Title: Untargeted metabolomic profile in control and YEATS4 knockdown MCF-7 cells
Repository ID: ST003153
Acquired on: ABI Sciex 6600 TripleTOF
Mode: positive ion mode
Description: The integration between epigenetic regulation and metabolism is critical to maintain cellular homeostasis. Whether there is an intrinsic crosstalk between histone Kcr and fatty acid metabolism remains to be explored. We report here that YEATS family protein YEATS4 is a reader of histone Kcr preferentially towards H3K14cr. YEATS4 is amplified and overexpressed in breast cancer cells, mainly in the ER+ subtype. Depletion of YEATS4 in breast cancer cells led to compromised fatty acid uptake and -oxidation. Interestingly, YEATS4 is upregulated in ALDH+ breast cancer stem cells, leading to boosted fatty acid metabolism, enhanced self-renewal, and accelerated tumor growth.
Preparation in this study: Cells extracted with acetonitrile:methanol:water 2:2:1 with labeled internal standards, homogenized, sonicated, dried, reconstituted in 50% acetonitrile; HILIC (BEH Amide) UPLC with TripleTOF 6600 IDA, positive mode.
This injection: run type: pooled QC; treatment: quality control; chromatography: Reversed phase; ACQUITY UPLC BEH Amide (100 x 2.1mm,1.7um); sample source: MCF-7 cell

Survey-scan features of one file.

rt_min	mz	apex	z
6.89	401.242	2.3e3	-
6.89	100.938	2.2e3	-
6.89	682.156	1.9e3	-
6.89	331.087	1.8e3	-
6.89	573.233	1.7e3	-
6.89	327.021	1.6e3	-
6.89	374.111	1.6e3	-
6.89	290.090	1.6e3	-
6.89	387.211	1.5e3	-
6.90	124.090	1.2e4	1
6.90	346.061	2.3e3	-
6.90	586.353	2.2e3	1
6.90	273.130	1.9e3	-
6.91	460.259	1.3e4	1
6.91	437.748	5.3e3	2
6.91	874.492	5.3e3	1
6.91	448.233	3.9e3	1
6.91	472.260	2.2e3	-
6.91	196.080	1.6e3	-
6.91	329.016	1.5e3	-
6.92	988.195	4.8e3	1
6.92	497.076	4.0e3	-
6.92	1010.180	2.4e3	-
6.92	363.213	1.9e3	-
6.94	347.039	1.4e4	-
6.94	195.010	4.2e3	-
6.94	671.089	3.8e3	1
6.95	180.093	1.3e4	-
6.95	132.081	1.2e4	-
6.95	114.069	1.1e4	-
6.95	97.031	1.1e4	-
6.95	649.107	9.7e3	1
6.95	216.022	7.6e3	-
6.95	536.099	6.2e3	-
6.95	290.031	5.7e3	-
6.95	194.039	5.3e3	-
6.95	519.147	4.5e3	1
6.95	558.081	4.1e3	-
6.95	227.075	3.5e3	-
6.95	875.189	3.2e3	1
6.95	619.101	2.5e3	-
6.95	821.135	2.3e3	-
6.95	363.008	2.1e3	-
6.95	90.057	1.8e3	-
6.95	261.164	1.6e3	-
6.95	303.189	1.6e3	-
6.96	112.053	1.6e4	-
6.96	511.117	1.1e4	1
6.96	274.103	9.6e3	1
6.96	378.086	7.3e3	-
6.96	264.050	6.9e3	-
6.96	315.070	6.2e3	-
6.96	360.074	5.9e3	-
6.96	292.114	5.0e3	-
6.96	538.140	4.5e3	-
6.96	637.160	3.8e3	-
6.96	314.096	3.1e3	-
6.96	813.184	2.6e3	-
6.96	268.114	2.3e3	-
6.96	502.269	1.9e3	-
6.96	593.113	1.7e3	-
6.97	420.180	1.3e4	1
6.97	287.098	1.1e4	-
6.97	631.196	1.1e4	-
6.97	310.101	9.8e3	1
6.97	158.050	9.2e3	-
6.97	269.086	6.5e3	-
6.97	535.248	3.8e3	-
6.97	102.058	3.0e3	-
6.97	241.091	2.3e3	-
6.97	983.024	1.9e3	1
6.97	778.130	1.7e3	-
6.97	263.098	1.6e3	-
6.98	589.068	1.5e4	-
6.98	567.086	1.4e4	-
6.98	729.077	8.9e3	1
6.98	809.044	4.6e3	-
6.98	546.225	4.3e3	1
6.98	605.038	3.6e3	-
6.98	913.119	3.2e3	-
6.98	244.144	3.0e3	2
6.98	857.721	2.0e3	-
6.98	292.992	1.8e3	-
7.00	345.084	1.0e4	-
7.00	459.190	3.4e3	-
7.00	961.524	3.0e3	1
7.00	471.199	2.7e3	-
7.00	855.457	2.1e3	1
7.00	172.066	1.5e3	-
7.01	479.265	1.5e4	1
7.01	186.082	8.7e3	1
7.01	303.599	5.8e3	-
7.01	515.221	3.7e3	-
7.01	144.070	3.6e3	-
7.01	507.299	2.3e3	2
7.02	590.143	1.0e4	1
7.02	138.059	4.0e3	-
7.02	606.117	2.0e3	-
7.02	427.064	1.9e3	-
7.02	532.306	1.7e3	-
7.03	508.191	9.1e3	1
7.03	339.111	5.2e3	-
7.03	238.047	4.7e3	-
7.03	342.179	4.2e3	-
7.03	661.864	4.0e3	2
7.03	346.059	3.9e3	-
7.03	160.066	3.2e3	-
7.04	170.098	1.3e4	1
7.04	564.324	5.6e3	2
7.04	291.093	5.4e3	-
7.04	313.077	4.9e3	-
7.04	661.614	2.7e3	2
7.04	881.811	2.3e3	3
7.04	128.074	1.7e3	-
7.06	416.230	7.0e3	1
7.06	275.182	5.0e3	-
7.06	589.307	3.9e3	-
7.06	1127.644	3.3e3	1
7.06	95.063	1.6e3	-
7.07	818.415	6.1e3	2
7.07	757.121	5.0e3	-
7.07	647.387	3.6e3	1
7.07	361.093	3.2e3	1
7.07	929.073	2.1e3	1
7.07	290.157	2.0e3	-
7.07	137.050	1.9e3	-
7.07	517.271	1.7e3	-
7.07	280.105	1.7e3	-
7.07	359.208	1.6e3	-
7.07	575.315	1.5e3	1
7.08	343.247	1.2e4	1
7.08	366.111	3.6e3	-
7.08	83.063	3.5e3	-
7.08	1198.101	2.9e3	2
7.08	401.230	2.5e3	-
7.08	387.214	2.4e3	1
7.08	1103.648	2.1e3	-
7.08	93.047	1.9e3	-
7.08	599.813	1.9e3	1
7.08	318.215	1.7e3	-
7.08	545.326	1.6e3	-
7.10	330.086	1.2e4	-
7.10	245.066	1.2e4	1
7.10	306.087	9.5e3	-
7.10	264.111	4.4e3	-
7.10	400.245	4.2e3	-
7.10	1005.844	3.8e3	-
7.10	1187.111	3.7e3	2
7.10	261.040	2.8e3	-
7.10	1006.181	2.7e3	-
7.10	358.136	2.4e3	-
7.10	244.175	2.3e3	-
7.10	88.024	2.2e3	-
7.10	328.071	2.1e3	-
7.10	160.048	1.9e3	-
7.10	289.172	1.7e3	-
7.11	134.031	1.3e4	-
7.11	302.075	1.0e4	1
7.11	586.260	1.0e4	-
7.11	324.058	7.2e3	-
7.11	420.180	3.6e3	-
7.11	175.125	3.5e3	-
7.11	374.228	3.3e3	-
7.11	378.073	2.9e3	-
7.11	168.071	2.8e3	-
7.11	928.571	2.1e3	1
7.12	1189.704	5.7e3	2
7.12	793.470	5.3e3	3
7.12	800.795	3.0e3	3
7.12	611.807	2.2e3	-
7.12	461.215	2.1e3	-
7.12	140.006	1.9e3	-
7.12	266.053	1.7e3	-
7.14	692.354	4.1e3	2
7.14	604.330	3.4e3	1
7.14	651.393	3.3e3	2
7.14	315.184	1.8e3	2
7.14	435.136	1.6e3	-
7.15	590.113	1.0e4	-
7.15	527.179	6.1e3	1
7.15	443.310	2.5e3	2
7.15	349.197	2.4e3	-
7.15	359.205	1.8e3	-
7.16	560.301	1.3e4	1
7.16	272.182	7.6e3	1
7.16	246.190	5.9e3	-
7.16	522.224	3.3e3	1
7.16	727.355	2.7e3	-
7.16	822.393	2.4e3	-
7.16	576.248	2.0e3	-
7.16	708.133	2.0e3	-
7.16	373.221	2.0e3	-
7.18	280.655	4.7e3	-
7.18	554.267	4.4e3	-
7.18	279.005	2.6e3	-
7.18	661.352	2.5e3	1
7.18	319.174	2.3e3	-
7.18	800.411	2.0e3	-
7.18	290.157	2.0e3	-
7.19	98.987	1.1e4	-
7.19	72.083	1.0e4	1
7.19	1131.347	8.5e3	-
7.19	1134.346	7.4e3	1
7.19	517.141	7.4e3	1
7.19	1131.061	6.9e3	1
7.19	331.180	6.6e3	2
7.19	1133.780	6.6e3	1
7.19	1131.634	6.4e3	-
7.19	1133.634	5.9e3	1
7.19	990.053	4.9e3	-
7.19	990.181	4.0e3	-
7.19	992.308	3.8e3	2
7.19	992.182	3.8e3	2
7.19	992.061	3.8e3	2
7.19	278.074	3.6e3	-
7.19	543.071	3.5e3	-
7.19	185.049	3.3e3	-
7.19	339.120	3.0e3	-
7.19	991.934	2.9e3	2
7.19	451.185	2.8e3	-
7.19	1137.629	2.7e3	-
7.19	989.806	2.6e3	2
7.19	1151.100	2.5e3	2
7.19	990.433	2.4e3	-
7.19	1137.486	2.3e3	-
7.19	1137.346	2.0e3	-
7.19	990.553	2.0e3	-
7.19	1137.203	1.9e3	1
7.19	1136.921	1.9e3	1
7.19	880.160	1.8e3	-
7.19	1137.060	1.7e3	1
7.19	882.163	1.7e3	3
7.19	473.165	1.7e3	-
7.19	305.012	1.6e3	-
7.19	1035.697	1.6e3	2
7.19	80.975	1.6e3	-
7.19	880.045	1.6e3	-
7.19	559.036	1.6e3	-
7.20	248.044	1.1e4	-
7.20	1131.208	8.5e3	1
7.20	1131.490	7.2e3	-
7.20	1134.202	6.9e3	1
7.20	1134.491	6.9e3	-
7.20	1133.921	6.0e3	1
7.20	1134.065	5.5e3	1
7.20	225.024	4.6e3	-
7.20	989.931	4.5e3	-
7.20	1133.495	4.4e3	-
7.20	116.014	4.1e3	-
7.20	1131.776	4.1e3	-
7.20	180.092	4.0e3	-
7.20	1130.919	4.0e3	1
7.20	145.054	2.4e3	-
7.20	1133.349	2.3e3	-
7.20	1136.778	2.3e3	1
7.20	920.850	2.2e3	-
7.20	882.055	2.2e3	-
7.20	163.065	2.1e3	-
7.20	417.177	2.1e3	-
7.20	298.996	2.0e3	-
7.20	1035.825	1.9e3	-
7.20	1035.946	1.8e3	-
7.20	407.246	1.7e3	-
7.20	783.440	1.6e3	3
7.22	1134.211	6.4e3	1
7.22	360.154	5.4e3	1
7.22	584.113	3.6e3	1
7.22	920.955	3.1e3	-
7.22	920.732	2.6e3	3
7.22	595.988	2.3e3	-
7.22	920.843	2.2e3	-
7.22	606.094	1.6e3	-
7.23	112.053	1.5e4	1
7.23	374.170	1.1e4	-
7.23	148.065	1.1e4	-
7.23	263.097	1.1e4	-
7.23	328.088	7.5e3	-
7.23	567.337	5.1e3	1
7.23	493.129	3.4e3	-
7.23	679.155	2.9e3	1
7.23	1035.956	2.2e3	-
7.23	1038.572	1.6e3	-
7.23	921.181	1.6e3	-
7.24	276.166	7.1e3	-
7.24	346.055	6.6e3	-
7.24	669.827	5.9e3	2
7.24	904.393	3.2e3	-
7.24	384.040	2.3e3	-
7.24	1007.830	2.2e3	-
7.24	451.258	1.8e3	-
7.26	424.234	6.0e3	2
7.26	847.462	4.8e3	1
7.26	249.081	4.7e3	-
7.26	600.311	1.5e3	-
7.27	259.123	2.4e3	-
7.27	442.726	1.8e3	-
7.27	725.165	1.7e3	-
7.27	355.247	1.7e3	-
7.27	526.148	1.7e3	-
7.28	474.759	8.6e3	2
7.28	677.916	5.7e3	2
7.28	948.516	3.4e3	1
7.28	391.208	2.8e3	-
7.28	318.189	2.6e3	-
7.28	687.143	1.9e3	-
7.28	211.046	1.8e3	-
7.30	1057.914	8.3e3	3
7.30	360.154	7.4e3	1
7.30	1065.249	5.3e3	3
7.30	737.424	4.5e3	2
7.30	1063.593	4.0e3	3
7.30	462.201	3.9e3	-
7.30	594.295	1.6e3	-
7.31	386.062	8.0e3	1
7.31	306.088	3.9e3	-
7.31	727.153	2.4e3	1
7.31	219.013	2.3e3	-
7.31	553.161	2.1e3	-
7.32	583.173	1.7e4	1
7.32	547.269	6.7e3	1
7.32	735.938	2.7e3	2
7.32	442.060	2.7e3	1
7.34	336.061	3.6e3	-
7.34	273.047	2.8e3	-
7.34	418.220	1.7e3	-
7.35	653.181	4.4e3	1
7.38	399.160	1.4e4	1
7.38	470.162	5.7e3	-
7.39	250.997	4.9e3	-
7.39	747.282	3.2e3	1
7.39	405.177	2.2e3	-
7.39	1043.619	1.8e3	2
7.39	419.204	1.8e3	-
7.39	116.074	1.6e3	-
7.41	236.159	1.1e4	2
7.41	497.137	5.9e3	2
7.41	362.100	4.4e3	1
7.41	372.238	2.8e3	1
7.41	471.311	2.8e3	1
7.41	993.269	2.8e3	-
7.41	755.771	2.7e3	3
7.41	976.451	1.6e3	-
7.42	749.312	4.0e3	1
7.42	619.329	3.0e3	-
7.42	250.103	2.4e3	-
7.42	307.094	2.3e3	2
7.42	298.108	2.1e3	-
7.42	433.220	2.0e3	-
7.42	771.297	1.6e3	-
7.43	606.108	6.7e3	1
7.43	444.049	6.5e3	-
7.43	762.309	6.3e3	1
7.43	571.211	2.3e3	-
7.43	784.293	1.8e3	-
7.45	389.119	2.7e3	-
7.45	857.207	2.5e3	-
7.45	412.154	2.3e3	-
7.45	854.923	1.7e3	2
7.46	235.644	6.0e3	-
7.46	733.879	3.7e3	2
7.47	594.141	1.6e4	1
7.47	235.642	7.9e3	-
7.47	634.135	7.1e3	1
7.47	142.031	5.8e3	-
7.47	470.279	2.5e3	-
7.47	332.085	2.3e3	-
7.49	450.036	3.8e3	-
7.49	225.023	3.3e3	-
7.49	127.042	2.9e3	-
7.49	920.384	2.2e3	1
7.49	1082.400	2.2e3	-
7.49	169.139	2.1e3	-
7.49	1082.193	2.0e3	-
7.49	234.916	1.8e3	-
7.49	1082.595	1.5e3	-
7.50	332.088	1.5e3	-
7.51	261.048	9.2e3	-
7.51	243.036	4.2e3	-
7.51	251.133	2.7e3	-
7.51	303.059	1.9e3	-
7.51	532.158	1.7e3	-
7.51	466.134	1.6e3	-
7.51	329.018	1.6e3	-
7.52	286.096	4.3e3	-
7.52	136.935	3.9e3	-
7.52	87.102	2.9e3	-
7.52	430.060	2.8e3	-
7.52	310.213	1.9e3	-
7.54	1002.110	5.5e3	1
7.54	342.032	3.6e3	-
7.54	274.980	3.5e3	-
7.54	717.001	3.4e3	-
7.55	809.042	1.5e4	-
7.55	722.090	9.9e3	1
7.55	619.017	7.8e3	1
7.55	1178.150	7.6e3	1
7.55	826.072	5.7e3	-
7.55	292.994	5.0e3	-
7.55	1008.115	4.5e3	-
7.55	985.093	3.3e3	-
